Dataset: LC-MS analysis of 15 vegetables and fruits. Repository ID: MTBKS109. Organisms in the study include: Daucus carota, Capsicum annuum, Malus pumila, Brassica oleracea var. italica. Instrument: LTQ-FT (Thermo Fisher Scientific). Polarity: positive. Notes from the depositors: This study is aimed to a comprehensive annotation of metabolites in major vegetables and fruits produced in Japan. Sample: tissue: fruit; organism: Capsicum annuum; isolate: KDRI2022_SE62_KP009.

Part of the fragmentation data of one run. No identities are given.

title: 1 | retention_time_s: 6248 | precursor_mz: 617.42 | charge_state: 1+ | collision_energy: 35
m/z	intensité [%]
175.16	10
205.12	10
207.17	11
207.95	11
209.07	13
225.22	12
226.81	9
233.14	10
275.38	13
291.43	14
299.23	11
313.03	12
314.73	29
329.31	8
335.52	9
336.43	14
343.39	14
363.43	9
365.04	8
392.52	8
393.35	17
407.22	11
419.09	18
490.27	10
531.41	11
535.36	8
538.51	12
549.44	14
551.47	13
568.70	10
569.37	29
582.47	34
590.62	9
599.67	63
600.49	100
617.57	9

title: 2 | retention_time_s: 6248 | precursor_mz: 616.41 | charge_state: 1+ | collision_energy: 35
m/z	intensité [%]
207.38	10
209.00	9
221.24	16
222.58	8
234.02	8
274.46	8
287.33	20
299.27	8
307.21	9
309.21	31
335.52	27
349.21	9
352.14	14
361.35	11
365.30	12
377.16	9
378.39	15
381.35	11
388.31	11
389.55	18
390.33	8
395.07	9
407.30	8
445.04	13
449.77	9
471.34	8
523.61	11
524.43	33
549.33	8
557.73	9
558.48	12
566.69	14
580.48	15
597.50	23
598.53	100
599.33	16

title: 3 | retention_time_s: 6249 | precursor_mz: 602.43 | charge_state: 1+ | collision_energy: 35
m/z	intensité [%]
197.04	16
201.05	16
207.09	20
209.12	19
211.09	17
221.14	28
222.14	17
223.11	20
225.15	85
233.18	26
247.19	26
259.18	26
263.25	13
272.17	19
277.23	17
281.24	11
283.28	11
285.25	13
287.15	13
291.27	14
298.27	15
299.23	13
311.27	22
324.14	16
351.44	29
364.19	14
367.34	12
398.32	32
416.34	12
447.32	14
492.46	50
509.84	31
510.44	84
566.41	31
583.70	36
584.42	100

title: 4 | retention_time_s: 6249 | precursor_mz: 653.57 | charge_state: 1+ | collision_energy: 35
m/z	intensité [%]
189.03	5
201.03	22
204.80	5
215.09	19
218.94	8
229.04	11
233.07	15
289.04	6
291.12	5
317.14	7
319.28	6
333.28	14
341.21	5
345.05	8
350.96	5
355.19	22
359.40	7
369.21	20
371.21	11
373.11	8
383.33	100
389.11	13
401.21	25
406.90	15
476.30	6
493.25	6
521.42	5
553.54	6
579.22	6
585.86	10
589.39	6
603.49	15
604.47	16
621.24	12
622.49	14
635.48	44

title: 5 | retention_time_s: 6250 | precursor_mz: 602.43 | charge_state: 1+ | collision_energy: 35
m/z	intensité [%]
184.12	9
207.14	9
210.13	9
212.06	8
221.85	9
224.15	9
225.10	33
226.08	17
233.04	11
237.21	8
259.13	12
273.16	11
286.17	9
287.22	14
312.30	8
351.39	8
352.36	23
363.17	9
364.09	12
365.23	8
379.22	8
380.27	9
393.36	10
399.49	18
402.25	11
431.41	9
448.52	8
458.96	9
491.97	9
493.31	24
511.10	30
515.16	12
552.50	9
567.33	26
584.53	20
585.39	100

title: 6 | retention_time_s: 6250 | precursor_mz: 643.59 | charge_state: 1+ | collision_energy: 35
m/z	intensité [%]
190.65	16
207.06	12
249.31	11
255.28	17
265.21	9
289.25	12
309.25	22
313.06	8
323.13	10
327.27	33
335.41	100
336.45	70
337.54	31
342.22	8
353.19	16
365.04	9
401.54	11
411.11	8
419.25	10
437.55	12
439.21	10
447.20	11
487.28	9
535.40	24
537.07	12
542.55	10
549.35	10
551.61	9
577.18	26
595.26	60
598.27	10
599.08	22
608.68	15
613.04	13
626.34	87
627.30	38

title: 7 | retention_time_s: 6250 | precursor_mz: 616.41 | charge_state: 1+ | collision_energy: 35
m/z	intensité [%]
203.18	10
221.06	19
234.03	7
235.21	7
247.09	10
274.13	8
287.21	8
298.33	10
308.37	16
309.34	35
315.21	7
321.00	7
328.52	8
333.34	7
335.38	34
362.25	7
364.28	10
373.25	7
374.31	7
384.58	17
390.23	15
430.16	16
445.34	11
487.53	6
523.58	18
524.48	28
536.28	8
540.48	9
549.27	12
558.51	9
566.24	13
567.10	10
580.19	16
584.11	10
598.37	100
599.32	15

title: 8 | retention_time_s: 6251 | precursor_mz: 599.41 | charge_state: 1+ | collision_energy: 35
m/z	intensité [%]
208.25	10
209.21	12
221.23	11
222.29	14
223.03	13
247.23	16
248.28	9
274.28	8
275.18	12
285.20	16
293.31	9
295.29	10
299.15	14
300.18	13
311.15	9
353.34	20
357.32	12
378.26	12
385.31	9
391.37	12
393.52	14
415.41	12
431.36	11
455.16	9
464.51	10
491.36	14
507.54	9
521.28	33
527.29	9
543.56	25
545.45	10
552.25	15
565.40	41
568.47	20
582.74	18
583.39	100

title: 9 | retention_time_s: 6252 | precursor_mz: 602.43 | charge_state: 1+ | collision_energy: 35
m/z	intensité [%]
180.70	13
205.14	10
209.04	9
221.56	11
225.10	45
226.01	14
232.69	9
233.32	11
234.21	9
248.52	13
250.22	9
259.21	10
263.22	11
265.10	11
296.27	10
300.18	15
312.31	12
325.24	14
352.27	15
355.14	12
363.69	16
399.28	13
417.33	9
433.53	13
460.27	10
473.36	15
478.36	9
493.51	36
504.56	11
510.15	20
511.33	41
545.48	9
567.45	11
570.71	13
584.74	11
585.51	100

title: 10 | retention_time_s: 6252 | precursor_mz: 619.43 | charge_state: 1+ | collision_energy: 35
m/z	intensité [%]
196.97	8
199.34	8
221.14	7
222.14	8
225.15	25
257.19	8
286.36	13
303.27	7
309.35	7
311.43	8
313.16	8
335.21	9
351.31	7
352.40	8
360.30	7
376.89	7
379.41	7
385.47	7
419.47	9
421.40	11
456.05	7
528.10	10
531.21	10
533.33	7
534.40	8
540.35	7
545.42	7
559.36	34
561.40	12
565.48	15
573.13	8
575.56	8
583.29	64
600.81	22
601.51	100
603.35	9

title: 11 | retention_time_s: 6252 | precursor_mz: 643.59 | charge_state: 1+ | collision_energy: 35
m/z	intensité [%]
199.07	7
225.12	6
260.19	6
279.18	12
286.17	6
311.25	8
319.09	9
326.08	6
335.35	96
336.46	100
337.49	36
338.59	12
355.29	8
357.20	10
373.18	7
377.62	11
410.51	6
417.40	8
457.40	9
459.31	12
500.18	9
517.52	8
540.39	7
545.38	7
556.40	7
559.20	7
561.81	6
594.10	6
595.39	19
600.44	8
601.69	6
612.45	6
613.27	8
626.32	38
627.10	23
633.93	9

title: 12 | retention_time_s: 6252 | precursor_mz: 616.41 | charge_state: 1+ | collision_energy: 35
m/z	intensité [%]
209.20	11
217.32	8
221.13	12
235.33	10
237.21	6
269.29	6
283.95	7
287.32	7
299.28	7
306.34	6
307.44	13
309.15	17
316.42	8
327.32	9
335.35	20
341.16	8
353.29	12
360.18	7
387.16	12
390.37	10
399.06	8
430.23	6
434.31	11
492.80	6
506.37	14
524.43	32
536.41	6
548.58	10
555.60	6
558.24	7
567.00	8
571.18	6
580.76	10
597.73	14
598.40	100
599.31	9

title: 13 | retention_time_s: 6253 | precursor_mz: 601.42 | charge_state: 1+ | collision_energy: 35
m/z	intensité [%]
208.37	6
221.06	17
222.21	5
233.14	11
251.18	5
264.25	7
265.01	5
272.09	5
273.25	5
276.25	7
285.06	7
300.16	9
301.37	6
305.27	4
312.28	5
319.42	5
357.19	5
375.16	5
389.24	5
392.25	8
413.35	5
415.24	6
431.53	5
441.00	6
445.34	6
447.10	5
459.40	5
491.37	6
509.33	6
521.24	6
537.45	5
545.29	4
565.55	14
582.74	9
583.39	100
584.43	6

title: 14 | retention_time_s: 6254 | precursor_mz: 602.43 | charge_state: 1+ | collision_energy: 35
m/z	intensité [%]
207.04	10
208.27	8
211.08	9
221.13	14
225.00	33
226.06	20
234.16	7
242.07	7
249.14	9
260.34	8
262.22	7
263.04	9
272.20	14
273.18	10
285.84	7
310.18	10
323.17	8
328.18	8
342.25	7
365.31	10
375.28	9
384.28	8
398.53	8
415.42	7
433.19	8
460.37	8
492.36	11
493.40	21
501.62	11
509.81	9
511.45	28
515.37	7
517.14	6
557.14	11
570.55	9
585.36	100

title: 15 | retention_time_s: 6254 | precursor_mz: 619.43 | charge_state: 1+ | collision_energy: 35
m/z	intensité [%]
217.19	4
220.93	7
263.32	8
299.21	8
307.40	4
317.16	6
338.00	6
363.31	5
374.24	7
391.26	5
403.42	6
430.64	5
458.43	7
459.21	4
465.42	7
481.95	4
491.24	6
501.41	6
503.01	7
521.55	5
527.46	7
538.34	5
556.36	5
557.29	6
559.44	7
565.64	4
570.51	6
575.35	5
582.86	10
583.57	36
585.20	13
588.36	8
601.28	100
602.23	8

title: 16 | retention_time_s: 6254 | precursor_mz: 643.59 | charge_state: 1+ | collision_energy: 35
m/z	intensité [%]
224.90	11
227.99	7
281.09	7
308.41	14
309.45	13
311.22	8
327.17	7
335.42	100
336.43	86
339.01	8
345.31	9
373.17	10
374.52	13
417.31	6
447.39	9
459.29	8
471.23	7
477.29	7
501.55	15
517.63	12
522.88	15
535.46	9
545.24	13
559.52	14
576.95	18
577.66	11
584.68	9
585.79	7
591.51	17
595.19	16
598.72	22
600.15	8
609.08	15
613.26	21
626.52	51
627.73	15

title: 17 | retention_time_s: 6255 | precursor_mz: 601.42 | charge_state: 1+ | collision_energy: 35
m/z	intensité [%]
221.09	10
222.10	4
253.19	4
273.33	4
275.25	8
367.09	4
404.05	5
427.22	4
431.17	10
446.68	5
491.33	6
509.36	8
543.40	6
565.55	18
583.36	100

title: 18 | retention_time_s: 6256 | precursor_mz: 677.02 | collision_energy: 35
m/z	intensité [%]
247.19	8
264.81	11
267.12	11
278.79	10
307.07	12
335.17	11
369.37	12
391.38	10
420.87	9
431.48	9
445.13	11
455.47	16
468.59	9
475.95	13
503.15	9
509.20	13
520.47	10
533.42	9
546.51	12
559.38	14
562.61	10
589.74	8
591.23	11
608.73	13
613.48	12
616.56	15
617.46	17
621.32	12
626.91	30
631.54	12
640.37	9
641.44	13
644.72	13
645.43	14
658.44	100
659.53	36

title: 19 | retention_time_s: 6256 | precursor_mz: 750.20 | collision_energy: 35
m/z	intensité [%]
305.44	8
312.07	8
381.21	11
420.42	12
431.15	11
464.60	7
478.04	13
481.42	11
487.56	12
488.24	7
489.10	14
491.35	8
529.60	11
561.42	7
585.34	8
589.63	19
624.28	13
627.94	12
631.33	11
645.21	13
653.69	9
658.57	8
665.23	23
669.59	8
673.57	16
675.63	41
682.60	16
690.84	7
700.54	23
703.24	23
704.10	33
717.08	14
718.64	17
719.50	15
731.63	100
732.49	34

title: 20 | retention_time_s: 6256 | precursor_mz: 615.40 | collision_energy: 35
m/z	intensité [%]
181.12	12
195.93	6
221.01	18
247.17	9
249.24	8
265.17	8
277.48	6
287.35	18
297.33	12
307.42	10
308.43	7
329.31	6
331.49	9
333.39	7
380.30	6
409.31	10
413.21	8
427.38	6
429.15	11
431.46	7
447.37	25
485.40	9
495.12	11
497.51	10
507.46	6
523.31	45
555.37	9
557.73	16
558.96	6
566.48	17
569.18	9
571.35	16
573.43	15
579.32	10
597.44	100
598.29	12

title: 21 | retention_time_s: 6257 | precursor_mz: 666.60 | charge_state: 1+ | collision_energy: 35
m/z	intensité [%]
227.26	13
254.83	40
267.10	16
287.31	17
288.02	16
310.22	100
355.12	26
370.95	13
405.22	16
414.83	16
447.26	16
488.55	14
489.19	10
525.50	9
527.16	10
566.45	28
576.30	13
583.22	27
591.08	14
593.16	10
597.57	12
598.34	13
599.75	18
601.39	76
605.42	10
608.34	9
614.06	10
619.35	85
622.67	85
623.43	16
625.46	11
633.36	25
637.35	41
644.26	14
650.47	92
651.57	30

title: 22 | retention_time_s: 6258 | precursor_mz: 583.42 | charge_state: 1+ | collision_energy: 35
m/z	intensité [%]
179.11	24
195.12	25
209.13	23
221.16	29
223.20	33
247.14	19
262.10	19
283.04	55
295.25	28
307.24	24
348.29	21
349.34	20
371.20	27
373.31	21
374.40	19
375.36	25
413.27	21
414.29	18
425.38	23
426.40	26
427.40	30
428.27	43
431.32	49
432.15	26
477.32	59
478.39	25
491.29	57
492.55	31
509.43	34
517.36	19
527.40	100
528.37	59
535.29	69
565.45	79
566.35	87
567.13	38

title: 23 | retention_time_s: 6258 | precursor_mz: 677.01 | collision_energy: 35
m/z	intensité [%]
204.85	17
280.40	33
283.76	24
334.11	15
359.27	26
360.77	17
366.90	15
372.73	17
414.84	18
419.23	21
420.85	44
423.26	16
434.26	26
481.18	23
518.12	18
528.43	20
541.28	29
546.15	20
556.51	40
573.76	24
587.42	23
591.45	23
597.52	17
601.31	15
603.56	24
606.15	34
609.55	45
613.55	28
615.79	16
617.38	45
618.99	22
627.25	43
640.58	45
645.36	68
658.48	100
659.66	81

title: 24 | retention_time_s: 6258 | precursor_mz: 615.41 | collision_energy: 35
m/z	intensité [%]
209.18	20
211.14	13
220.93	14
233.37	11
273.00	12
285.28	14
299.24	18
307.49	45
308.40	28
333.45	18
335.47	18
337.36	15
344.84	12
346.66	11
353.38	27
369.13	13
378.21	12
385.59	11
387.47	12
407.23	15
439.42	11
443.46	12
447.51	23
451.09	12
483.58	17
509.40	27
523.46	100
531.46	12
541.30	22
547.16	14
557.32	39
565.66	23
566.40	27
579.31	24
596.53	24
597.47	82

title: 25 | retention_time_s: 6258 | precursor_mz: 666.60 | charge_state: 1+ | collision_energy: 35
m/z	intensité [%]
220.91	12
251.18	14
259.17	22
283.18	67
288.38	21
310.40	78
340.44	12
355.08	30
363.42	15
411.90	15
418.15	20
423.50	16
434.26	13
437.27	24
469.34	12
475.22	15
487.23	12
492.36	23
493.14	15
503.11	12
559.41	25
576.73	12
578.47	19
594.06	15
601.64	50
603.33	33
605.18	13
619.37	100
622.67	97
624.46	14
629.55	17
632.71	40
636.65	29
637.56	48
650.25	54
651.16	33

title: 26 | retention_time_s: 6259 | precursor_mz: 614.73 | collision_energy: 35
m/z	intensité [%]
188.98	19
267.12	22
307.42	100
308.32	32
311.56	20
333.27	19
356.88	38
381.20	22
415.50	22
439.61	22
443.19	23
495.21	17
501.29	23
510.22	32
511.49	26
519.48	27
521.78	24
529.21	36
533.32	21
537.41	23
541.09	24
547.43	52
549.20	20
550.33	18
553.57	18
556.28	21
564.81	50
565.42	86
569.40	19
572.32	27
573.55	17
578.29	26
583.15	82
586.49	19
596.75	77
597.63	59

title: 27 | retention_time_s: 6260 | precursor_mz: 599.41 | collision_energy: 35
m/z	intensité [%]
181.11	7
187.32	8
195.15	9
207.19	8
208.98	11
221.17	49
237.16	10
257.21	8
261.21	10
277.32	13
285.07	9
287.18	13
299.19	12
313.21	9
351.37	9
359.47	7
361.27	10
363.39	10
365.28	10
391.42	16
403.31	10
419.31	12
425.37	9
431.24	28
441.30	8
445.26	8
499.68	9
507.42	25
525.36	9
541.36	10
543.53	11
549.56	12
563.40	9
567.34	14
580.79	15
581.42	100

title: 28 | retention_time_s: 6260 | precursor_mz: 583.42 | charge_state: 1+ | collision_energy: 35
m/z	intensité [%]
208.96	18
221.17	25
261.24	24
263.26	14
275.26	16
283.18	19
295.35	16
307.20	15
308.21	13
347.29	22
348.26	26
357.36	14
359.32	12
373.32	20
374.29	18
375.45	20
385.28	14
391.27	12
399.40	12
413.38	27
414.39	17
425.33	13
429.39	14
431.36	37
432.39	17
477.33	28
478.38	16
491.28	62
492.33	46
509.37	25
510.43	15
527.32	100
528.45	32
552.75	14
565.39	46
566.47	29

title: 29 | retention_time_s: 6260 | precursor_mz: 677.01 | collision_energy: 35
m/z	intensité [%]
251.43	19
253.16	35
289.48	14
300.92	13
339.11	16
342.98	14
345.21	16
383.08	15
390.46	17
410.53	13
423.41	21
439.38	13
474.26	21
482.21	17
494.45	15
508.95	20
516.09	14
530.60	23
534.73	34
549.55	16
588.54	15
589.35	21
595.26	14
596.80	17
603.00	18
605.45	22
609.31	82
617.03	15
617.89	38
627.19	64
631.70	21
632.35	20
640.69	17
644.41	18
658.48	100
659.36	49

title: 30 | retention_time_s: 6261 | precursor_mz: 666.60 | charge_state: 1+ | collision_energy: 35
m/z	intensité [%]
205.66	12
274.97	15
310.32	64
311.27	12
313.32	12
316.10	13
343.09	12
371.03	20
406.59	12
429.44	11
506.93	23
513.57	11
515.27	16
523.30	25
529.15	18
533.06	29
550.26	12
561.63	30
569.58	13
573.28	36
576.43	13
584.78	13
587.47	23
601.56	48
605.28	24
608.31	12
614.94	12
615.54	15
618.93	31
619.55	100
622.66	47
623.55	31
633.64	12
637.38	42
649.23	11
650.57	69

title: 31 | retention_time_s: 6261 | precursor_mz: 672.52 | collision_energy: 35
m/z	intensité [%]
329.19	6
459.33	9
567.07	5
605.32	5
623.34	4
637.15	5
655.25	100

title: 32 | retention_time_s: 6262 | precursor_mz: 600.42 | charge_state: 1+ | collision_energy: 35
m/z	intensité [%]
207.18	11
209.18	19
221.07	28
223.12	11
234.97	9
237.25	10
247.27	10
249.16	7
261.27	14
273.19	55
274.11	8
275.12	23
289.27	14
299.17	11
333.33	8
353.26	10
361.23	8
365.29	10
371.17	9
372.31	7
373.31	10
374.35	8
377.29	8
379.27	10
427.27	21
430.45	18
431.36	8
445.38	49
473.25	7
490.49	15
507.26	7
508.38	21
520.32	7
526.36	8
581.32	26
582.47	100

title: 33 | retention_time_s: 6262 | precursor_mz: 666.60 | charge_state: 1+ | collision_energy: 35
m/z	intensité [%]
223.03	9
254.17	7
255.15	7
268.11	8
271.91	8
390.86	17
394.32	9
433.55	6
450.79	7
466.57	7
477.06	6
487.62	8
499.68	7
517.25	6
529.46	8
536.24	8
554.27	11
563.31	10
566.78	9
578.64	16
580.36	8
584.90	6
585.62	26
589.60	6
599.14	26
599.77	29
603.46	33
604.31	8
606.36	6
617.55	100
621.41	10
634.50	57
635.50	62
647.50	10
648.46	91
649.25	22

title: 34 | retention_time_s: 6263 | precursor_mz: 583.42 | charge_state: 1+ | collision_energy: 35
m/z	intensité [%]
205.13	17
209.05	27
221.13	28
261.23	24
275.13	19
282.34	16
283.23	41
295.20	21
303.14	19
307.23	17
333.34	16
347.18	27
348.34	37
357.20	29
359.32	16
373.32	33
374.26	27
375.33	28
385.22	27
413.25	54
414.31	18
427.43	21
428.30	15
431.29	64
432.42	26
451.46	17
473.39	16
477.30	53
478.36	27
491.36	100
492.40	39
509.37	41
527.40	94
528.45	54
565.51	58
566.58	31

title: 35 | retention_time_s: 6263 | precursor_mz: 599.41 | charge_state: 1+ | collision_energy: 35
m/z	intensité [%]
173.08	6
195.02	5
221.14	14
251.14	7
263.21	6
275.28	15
293.25	5
299.01	9
363.80	11
365.42	7
367.36	5
369.28	4
373.27	9
375.32	8
377.25	11
391.13	8
401.46	7
413.27	5
419.19	9
429.37	10
431.37	10
441.35	7
447.25	18
493.32	5
506.61	5
507.49	20
515.38	5
523.44	8
525.49	5
541.60	13
543.56	13
550.27	8
553.48	5
563.45	15
567.21	8
581.35	100

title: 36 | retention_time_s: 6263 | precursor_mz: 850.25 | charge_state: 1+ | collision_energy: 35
m/z	intensité [%]
249.14	35
281.41	46
299.12	22
310.99	37
321.16	31
341.34	24
355.03	46
363.16	22
418.69	30
435.51	22
445.01	41
458.50	22
500.83	20
503.21	25
507.31	51
509.43	42
528.31	21
575.60	27
578.53	22
628.34	36
635.20	48
636.21	55
637.54	19
661.65	20
718.60	22
728.52	32
729.52	22
764.84	25
775.24	28
782.43	86
800.48	83
803.55	70
813.63	36
814.52	34
831.50	100
832.41	26

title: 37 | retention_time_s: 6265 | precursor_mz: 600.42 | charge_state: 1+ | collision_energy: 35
m/z	intensité [%]
207.18	11
209.08	20
211.17	12
221.10	36
223.14	16
235.11	10
237.18	9
247.20	12
259.24	11
261.16	15
273.20	92
275.17	39
283.23	12
289.32	10
299.18	9
301.28	13
333.29	9
345.39	9
347.29	13
353.32	16
365.18	10
389.31	9
392.31	11
427.41	25
429.61	9
430.37	16
445.24	83
473.09	13
490.35	16
507.60	17
508.46	22
520.33	11
526.52	14
567.56	10
581.83	54
582.45	100

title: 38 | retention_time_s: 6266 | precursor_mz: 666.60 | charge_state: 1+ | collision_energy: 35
m/z	intensité [%]
281.23	20
311.13	18
330.24	10
331.22	12
338.47	8
340.90	13
355.57	8
361.36	11
365.33	9
403.23	8
478.24	11
518.83	11
534.35	8
548.66	8
554.58	8
559.43	27
571.51	8
574.99	11
580.56	11
581.47	25
585.06	10
585.69	13
599.12	67
599.73	11
606.12	8
610.24	23
616.87	100
617.64	68
624.43	19
625.64	16
631.40	15
632.51	9
634.52	81
635.56	45
648.39	56
649.53	16

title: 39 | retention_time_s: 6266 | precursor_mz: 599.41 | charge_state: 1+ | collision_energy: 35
m/z	intensité [%]
221.17	13
245.08	6
247.25	5
259.12	5
263.22	6
291.21	5
295.35	5
309.25	5
331.24	4
345.27	6
361.70	8
375.43	9
377.26	10
385.41	7
387.34	7
389.00	5
391.38	10
415.29	7
419.51	4
425.38	5
429.48	6
431.48	6
445.49	5
447.27	4
457.51	4
489.34	4
507.30	25
524.91	9
525.63	6
532.12	7
543.50	11
549.61	5
550.29	8
563.46	14
567.50	4
581.33	100

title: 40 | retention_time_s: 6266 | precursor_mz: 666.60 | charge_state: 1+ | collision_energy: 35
m/z	intensité [%]
251.04	14
310.09	14
337.05	26
375.22	14
381.35	13
389.40	52
409.17	16
423.15	27
465.50	31
477.72	15
481.60	19
492.36	18
505.49	19
507.46	14
521.22	19
547.33	17
549.33	13
579.48	31
582.42	21
590.18	14
591.58	13
600.18	34
601.13	14
604.49	17
605.56	20
606.62	15
607.43	16
609.40	17
617.37	21
618.50	26
621.42	16
622.14	13
642.61	17
648.79	29
649.45	100
650.08	44
